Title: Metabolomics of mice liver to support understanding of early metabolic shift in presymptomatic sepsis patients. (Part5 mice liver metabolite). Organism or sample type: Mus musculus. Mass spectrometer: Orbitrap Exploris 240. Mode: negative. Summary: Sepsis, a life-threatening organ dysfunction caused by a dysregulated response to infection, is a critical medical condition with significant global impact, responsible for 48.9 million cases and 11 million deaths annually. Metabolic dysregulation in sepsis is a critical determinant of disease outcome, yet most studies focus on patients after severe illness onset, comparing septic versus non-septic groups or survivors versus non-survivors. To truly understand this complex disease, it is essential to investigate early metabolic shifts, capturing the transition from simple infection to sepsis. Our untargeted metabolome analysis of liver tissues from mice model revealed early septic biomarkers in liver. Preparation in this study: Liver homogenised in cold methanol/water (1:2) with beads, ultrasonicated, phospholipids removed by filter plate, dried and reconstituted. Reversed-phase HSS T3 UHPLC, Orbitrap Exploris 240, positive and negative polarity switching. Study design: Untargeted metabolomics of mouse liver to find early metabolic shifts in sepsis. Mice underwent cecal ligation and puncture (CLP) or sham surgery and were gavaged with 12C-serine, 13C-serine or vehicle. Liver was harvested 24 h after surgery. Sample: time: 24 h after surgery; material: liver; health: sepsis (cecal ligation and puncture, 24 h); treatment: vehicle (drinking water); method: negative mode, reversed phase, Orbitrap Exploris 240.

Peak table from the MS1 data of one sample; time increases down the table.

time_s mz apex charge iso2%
674 464.164 3.6e4 - -
675 212.921 5.1e4 - -
675 128.871 3.8e4 - -
676 98.939 1.3e5 - -
676 241.914 7.4e4 - -
676 174.926 5.3e4 - -
676 83.931 5.3e4 - -
676 198.932 4.8e4 - -
676 284.878 3.9e4 - -
676 342.825 3.7e4 - -
676 130.940 3.6e4 - -
676 235.827 3.6e4 - -
676 141.936 3.6e4 - -
677 302.874 4.5e4 - -
677 384.874 4.4e4 - -
677 262.858 4.1e4 - -
677 147.935 3.9e4 - -
678 146.884 3.6e4 - -
678 102.934 7.5e4 - -
678 327.906 3.6e4 - -
679 405.849 3.3e4 - -
680 224.909 4.7e4 - -
680 100.953 4.5e4 - -
680 176.949 3.9e4 - -
680 860.678 3.5e4 - -
680 468.815 3.4e4 - -
680 89.941 4.0e4 - -
681 426.829 3.9e4 - -
682 149.004 4.8e4 - -
682 157.863 3.6e4 - -
682 343.894 3.5e4 - -
683 115.921 2.2e5 - -
683 99.926 1.7e5 - -
683 527.808 1.5e5 - -
683 338.874 1.5e5 - -
683 597.790 1.1e5 - -
683 561.865 5.5e4 - -
683 500.785 5.4e4 - -
683 235.827 5.2e4 - -
683 201.867 5.0e4 - -
